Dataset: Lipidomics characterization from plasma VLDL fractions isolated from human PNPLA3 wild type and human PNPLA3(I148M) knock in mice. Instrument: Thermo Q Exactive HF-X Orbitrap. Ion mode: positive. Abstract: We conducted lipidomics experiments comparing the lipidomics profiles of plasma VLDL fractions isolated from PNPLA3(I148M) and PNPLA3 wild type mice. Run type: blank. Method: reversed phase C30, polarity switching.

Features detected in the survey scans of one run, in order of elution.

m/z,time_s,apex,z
293.2696,1155,2.8e5,-
243.0192,1155,2.7e5,-
283.2126,1155,2.6e5,-
210.1600,1155,2.6e5,-
307.2488,1155,2.6e5,-
257.1605,1155,2.6e5,-
289.1619,1155,2.6e5,-
731.7212,1155,2.5e5,-
338.2171,1155,2.3e5,-
309.2032,1155,2.3e5,-
323.1451,1155,2.3e5,-
319.0809,1156,4.9e5,-
319.8304,1156,4.6e5,-
319.5922,1156,4.1e5,-
604.5465,1156,3.9e5,1
1317.3815,1156,3.8e5,-
319.3425,1156,3.5e5,-
239.0800,1156,3.3e5,-
341.1931,1156,3.3e5,-
260.1352,1156,3.2e5,-
739.7035,1156,3.0e5,-
295.1876,1156,2.8e5,-
213.1708,1156,2.7e5,-
287.1463,1156,2.5e5,-
726.4625,1156,2.5e5,-
266.1471,1156,2.5e5,-
681.5916,1156,2.4e5,-
719.6490,1156,2.4e5,-
664.6423,1156,2.3e5,-
730.6843,1156,2.3e5,-
239.1043,1156,2.1e5,-
1297.2820,1157,5.0e5,-
531.5251,1157,4.9e5,-
205.0747,1157,3.4e5,-
265.1656,1157,3.3e5,-
859.7621,1157,2.9e5,-
701.5829,1157,2.6e5,-
469.3930,1157,2.6e5,-
210.1793,1157,2.5e5,-
230.2478,1157,2.1e5,-
244.1402,1157,2.1e5,-
283.1870,1157,1.9e5,-
407.3346,1158,2.7e5,-
343.2239,1158,2.6e5,-
706.5938,1158,2.6e5,-
339.1772,1158,2.4e5,-
875.7559,1158,2.3e5,-
305.0288,1158,2.1e5,-
430.3641,1158,1.7e5,-
785.6876,1158,2.5e5,-
249.1553,1158,2.4e5,-
246.1202,1158,2.1e5,-
452.3580,1158,2.1e5,-
587.5877,1159,3.3e5,-
573.5716,1159,2.3e5,-
254.1609,1159,2.1e5,-
1963.5347,1161,2.3e5,-
308.2429,1161,2.0e5,-
248.1868,1161,1.9e5,-
297.1669,1161,1.8e5,-
211.0966,1162,2.0e5,-
360.3234,1163,2.3e5,-
420.3314,1163,1.9e5,-
453.3250,1163,1.9e5,-
209.1647,1163,1.7e5,-
281.1719,1164,1.7e5,-
766.7166,1165,2.8e5,-
221.1010,1165,2.1e5,-
1129.3162,1165,2.1e5,-
226.1297,1165,2.0e5,-
340.3320,1165,1.9e5,-
335.9777,1165,1.7e5,-
518.2594,1165,1.7e5,-
596.5794,1165,1.6e5,-
301.1259,1165,1.5e5,-
787.6858,1165,2.3e5,-
222.1711,1165,1.7e5,-
223.1916,1166,4.0e5,-
632.5779,1166,2.9e5,-
701.7289,1166,1.8e5,-
1268.1400,1166,1.8e5,-
390.2977,1167,2.3e5,-
204.1593,1167,1.8e5,-
202.1436,1167,1.8e5,-
311.2555,1168,2.3e5,-
261.1961,1168,1.6e5,-
266.1472,1169,1.9e5,-
681.5937,1170,2.5e5,-
1217.3878,1171,3.1e5,1
385.2923,1171,2.9e5,-
265.2385,1171,2.5e5,-
549.4819,1171,2.2e5,-
344.2277,1172,4.1e5,-
269.1970,1172,3.1e5,-
875.7552,1172,2.9e5,-
667.6626,1172,2.9e5,-
692.6143,1172,2.8e5,-
661.6083,1172,2.7e5,-
222.1347,1172,2.1e5,-
263.1490,1172,1.9e5,-
266.1964,1172,1.8e5,-
1337.3480,1172,3.9e5,-
255.2177,1172,2.6e5,-
244.1403,1172,2.5e5,-
308.2431,1172,2.3e5,-
338.0974,1172,2.3e5,-
452.3578,1172,2.2e5,-
532.5284,1172,2.0e5,-
246.1201,1172,1.9e5,-
212.1756,1172,1.9e5,-
338.2169,1172,1.8e5,-
338.0846,1173,4.3e5,-
337.8352,1173,4.1e5,-
337.5852,1173,3.2e5,-
279.1813,1173,3.1e5,-
214.0896,1173,2.9e5,-
219.0857,1173,2.8e5,-
621.5992,1173,2.8e5,-
432.2803,1173,2.7e5,-
646.6688,1173,2.7e5,-
801.4942,1173,2.7e5,-
534.5438,1173,2.6e5,-
659.5135,1173,2.4e5,-
707.4921,1173,2.2e5,-
257.1358,1173,2.2e5,-
444.3233,1173,2.1e5,-
1371.3021,1174,3.8e5,1
517.5093,1174,3.0e5,-
227.2117,1174,2.9e5,-
351.3296,1174,2.9e5,-
224.8618,1174,2.8e5,-
313.1617,1174,2.3e5,-
372.2798,1174,2.3e5,-
202.1379,1174,2.3e5,-
309.1302,1174,2.1e5,-
280.1757,1174,1.9e5,-
593.5897,1174,1.9e5,-
415.3029,1175,4.1e5,-
241.0955,1175,3.1e5,-
309.2277,1175,3.1e5,-
409.1982,1175,2.6e5,-
297.1667,1175,2.2e5,-
337.2341,1175,2.1e5,-
224.1498,1175,2.0e5,-
295.2126,1175,1.9e5,-
384.3470,1175,1.8e5,-
565.5575,1177,4.0e5,-
815.7166,1177,2.2e5,-
329.0049,1178,2.4e5,-
726.4626,1178,2.0e5,-
309.2032,1178,1.9e5,-
420.3315,1178,2.5e5,-
791.6904,1178,2.1e5,-
268.1396,1178,2.1e5,-
232.1544,1179,2.2e5,-
496.3844,1179,2.0e5,-
798.7196,1179,1.9e5,-
269.1603,1180,2.3e5,-
947.9111,1180,2.0e5,-
266.1471,1180,1.6e5,-
311.2555,1181,2.2e5,-
252.1809,1181,2.1e5,-
219.0858,1181,2.1e5,-
469.3925,1181,1.7e5,-
605.5781,1182,3.5e5,-
212.1491,1182,2.5e5,-
390.2978,1182,2.4e5,-
970.8965,1182,2.2e5,-
343.2240,1182,2.1e5,-
593.5893,1182,2.0e5,-
360.3234,1182,1.7e5,-
518.2598,1182,1.7e5,-
710.6156,1182,1.7e5,-
787.6869,1183,2.1e5,-
1008.8664,1183,1.9e5,-
582.5642,1183,1.9e5,-
207.1491,1183,1.8e5,-
252.1446,1183,1.7e5,-
341.1931,1184,2.5e5,-
272.9695,1184,2.0e5,-
707.4912,1184,2.0e5,-
210.1600,1185,2.4e5,-
249.1552,1185,2.6e5,-
620.6201,1185,2.4e5,-
325.1979,1185,2.3e5,-
204.1238,1185,2.0e5,-
307.2487,1186,2.1e5,-
337.2341,1186,2.1e5,-
1447.3200,1187,4.2e5,1
681.4840,1187,3.3e5,-
661.6089,1187,3.2e5,-
425.3662,1187,2.7e5,-
265.0033,1187,2.4e5,-
356.6026,1187,2.3e5,-
343.2454,1187,1.9e5,-
356.5890,1188,3.9e5,-
356.3394,1188,3.6e5,-
356.8389,1188,3.0e5,-
393.3329,1188,2.9e5,-
469.3927,1188,2.8e5,-
